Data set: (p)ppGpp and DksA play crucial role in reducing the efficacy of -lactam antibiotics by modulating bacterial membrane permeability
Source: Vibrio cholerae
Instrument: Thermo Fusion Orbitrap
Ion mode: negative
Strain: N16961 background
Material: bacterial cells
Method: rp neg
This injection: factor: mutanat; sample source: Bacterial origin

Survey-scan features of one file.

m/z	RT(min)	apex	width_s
524.8494	7.05	3.7e3	21
185.9111	7.05	3.4e3	41
98.9390	7.05	3.2e3	27
269.8452	7.05	2.9e3	9
165.0192	7.08	2.5e4	12
152.9968	7.08	4.0e3	23
253.0107	7.08	3.8e3	18
456.8618	7.08	3.3e3	16
589.8424	7.11	3.9e3	9
464.8788	7.11	3.7e3	16
424.9116	7.11	3.2e3	25
212.9792	7.14	1.3e4	101
184.9503	7.14	4.7e3	21
381.8681	7.14	3.7e3	18
135.0450	7.14	2.8e3	11
384.2507	7.17	2.6e4	7
207.0121	7.17	2.2e4	11
374.2219	7.17	2.0e4	7
191.8551	7.17	4.2e3	23
211.9146	7.19	4.0e3	12
306.9243	7.19	3.4e3	27
117.9189	7.19	2.4e3	14
168.9893	7.22	2.4e4	101
402.8701	7.22	3.7e3	14
127.0763	7.22	3.1e3	18
444.2467	7.25	2.0e4	5
197.8522	7.25	8.0e3	230
91.2348	7.25	7.0e3	73
215.0926	7.25	6.9e3	19
299.1137	7.25	5.5e3	7
179.9362	7.25	4.0e3	14
126.8809	7.25	3.5e3	21
90.9526	7.25	3.5e3	53
421.8838	7.28	5.0e3	16
536.8844	7.28	4.9e3	37
429.2357	7.28	4.5e3	9
88.9879	7.28	2.8e3	16
167.0349	7.31	1.1e4	11
114.9897	7.31	7.9e3	51
553.8745	7.31	4.6e3	23
457.8798	7.31	3.7e3	14
398.8868	7.31	3.4e3	11
129.0556	7.34	2.6e4	160
378.1673	7.34	1.4e4	11
90.9954	7.34	9.2e3	19
316.8748	7.34	6.7e3	92
239.9876	7.34	4.8e3	44
233.8612	7.34	4.8e3	50
181.9765	7.34	3.7e3	41
511.7923	7.34	3.1e3	12
830.3792	7.37	6.5e3	12
230.1035	7.37	5.6e3	14
143.9353	7.37	4.0e3	21
154.9741	7.40	2.6e4	158
884.5105	7.40	1.9e4	7
174.8288	7.40	6.6e3	44
222.9836	7.40	5.3e3	53
598.8544	7.40	4.6e3	14
245.8931	7.40	4.3e3	14
547.8570	7.40	3.8e3	11
322.8933	7.40	3.5e3	28
328.2244	7.43	1.5e4	12
204.9567	7.43	1.1e4	122
78.9588	7.43	4.2e3	21
186.1135	7.46	1.5e4	9
468.8970	7.46	5.5e3	110
272.9122	7.46	5.4e3	30
171.1026	7.46	5.4e3	69
402.8700	7.46	4.9e3	11
254.9392	7.46	4.5e3	27
223.0000	7.46	3.9e3	14
164.9272	7.49	2.9e4	282
90.9930	7.49	1.6e4	37
755.4251	7.49	1.0e4	9
264.9918	7.49	6.0e3	25
387.8769	7.49	4.2e3	16
142.9960	7.49	3.8e3	25
417.8998	7.52	6.4e3	99
127.0012	7.52	4.4e3	44
159.9818	7.52	3.8e3	9
150.9986	7.52	3.7e3	12
300.1931	7.55	5.0e3	12
229.0104	7.55	4.5e3	12
544.8621	7.55	4.1e3	18
355.0036	7.55	4.0e3	18
180.9916	7.55	3.4e3	18
179.0349	7.58	1.4e4	7
191.0137	7.58	1.1e4	94
470.3351	7.58	5.5e3	7
119.9074	7.58	4.3e3	28
492.8990	7.58	4.2e3	27
402.9850	7.58	3.4e3	23
368.1481	7.61	1.8e4	7
340.2244	7.61	1.2e4	9
254.9899	7.61	1.0e4	71
479.8692	7.61	5.8e3	124
364.8780	7.61	5.8e3	99
498.9162	7.61	5.5e3	50
289.8857	7.61	4.2e3	37
229.1558	7.64	3.6e4	7
159.0073	7.64	8.5e3	101
480.8864	7.64	7.0e3	96
178.9937	7.64	4.2e3	62
245.9844	7.67	6.8e3	57
260.0046	7.67	6.7e3	67
182.9886	7.70	3.6e4	60
91.0141	7.70	1.6e4	41
305.9268	7.70	3.3e3	18
232.9350	7.70	3.1e3	23
144.0453	7.73	1.7e4	11
285.0006	7.73	1.2e4	48
143.0712	7.73	1.1e4	289
656.8854	7.73	3.8e3	12
90.9946	7.76	8.8e3	55
164.0352	7.76	7.2e3	12
245.9889	7.76	7.1e3	27
185.9112	7.76	6.7e3	55
200.9980	7.76	6.6e3	60
199.0976	7.76	5.9e3	44
243.9470	7.76	4.1e3	25
184.9160	7.76	3.9e3	21
358.1985	7.79	2.4e4	7
219.0307	7.79	2.3e4	11
199.0435	7.79	1.1e4	7
233.0018	7.79	9.1e3	14
329.0069	7.79	5.2e3	9
261.0001	7.79	4.5e3	21
485.8872	7.79	4.3e3	16
517.8433	7.79	4.2e3	16
138.0195	7.81	1.9e4	19
90.9926	7.81	1.3e4	14
114.9896	7.81	8.4e3	23
290.9712	7.81	6.6e3	35
169.0869	7.81	5.1e3	19
159.9818	7.81	3.5e3	12
279.8668	7.81	3.2e3	19
140.9860	7.84	1.6e4	303
157.0869	7.84	1.3e4	18
392.1830	7.84	9.7e3	18
370.8868	7.84	7.2e3	73
233.8612	7.84	5.1e3	18
277.9906	7.84	4.7e3	19
640.8397	7.84	4.0e3	18
342.2401	7.87	1.5e4	9
228.9941	7.87	1.2e4	48
372.2142	7.87	1.1e4	11
196.9843	7.87	1.1e4	59
145.0505	7.90	1.3e4	82
188.9980	7.90	1.3e4	83
233.1548	7.90	1.1e4	298
168.0301	7.90	1.1e4	16
242.9898	7.90	8.6e3	43
172.9578	7.90	8.1e3	73
146.9875	7.90	6.3e3	87
212.9982	7.90	4.9e3	23
128.9495	7.90	4.9e3	28
148.9701	7.93	2.3e4	243
199.0000	7.93	1.4e4	27
127.0763	7.93	1.0e4	14
146.9829	7.93	5.9e3	23
267.0100	7.93	5.6e3	62
432.8655	7.93	4.0e3	25
156.9296	7.93	3.7e3	19
412.8990	7.96	8.9e3	94
299.0162	7.96	7.0e3	71
576.8640	7.96	6.6e3	37
251.0149	7.96	3.6e3	12
327.8592	7.96	3.4e3	9
269.1033	7.99	2.0e4	7
162.9987	7.99	9.8e3	108
91.0142	8.02	1.4e4	41
90.9955	8.02	9.4e3	27
155.0097	8.02	8.2e3	76
227.0926	8.02	8.1e3	9
572.8522	8.02	8.0e3	62
476.8746	8.02	6.3e3	89
175.9686	8.05	1.9e4	176
236.9793	8.05	1.4e4	53
217.1082	8.05	1.3e4	7
224.9991	8.05	1.0e4	53
320.8864	8.05	4.6e3	12
417.8997	8.05	3.9e3	19
286.9963	8.08	2.2e4	59
223.0200	8.08	2.0e4	46
221.0043	8.08	1.3e4	73
173.0031	8.08	1.0e4	51
236.9993	8.08	6.4e3	73
187.9344	8.08	5.6e3	62
152.9968	8.11	1.8e4	16
507.1863	8.11	1.7e4	7
216.9930	8.11	1.6e4	14
160.9760	8.11	1.6e4	247
301.0120	8.11	1.6e4	73
197.0455	8.11	1.4e4	7
153.0556	8.11	1.4e4	9
193.0094	8.11	1.0e4	34
361.9696	8.11	7.1e3	30
530.8667	8.11	6.9e3	112
498.9161	8.11	5.3e3	14
548.2002	8.14	2.4e4	7
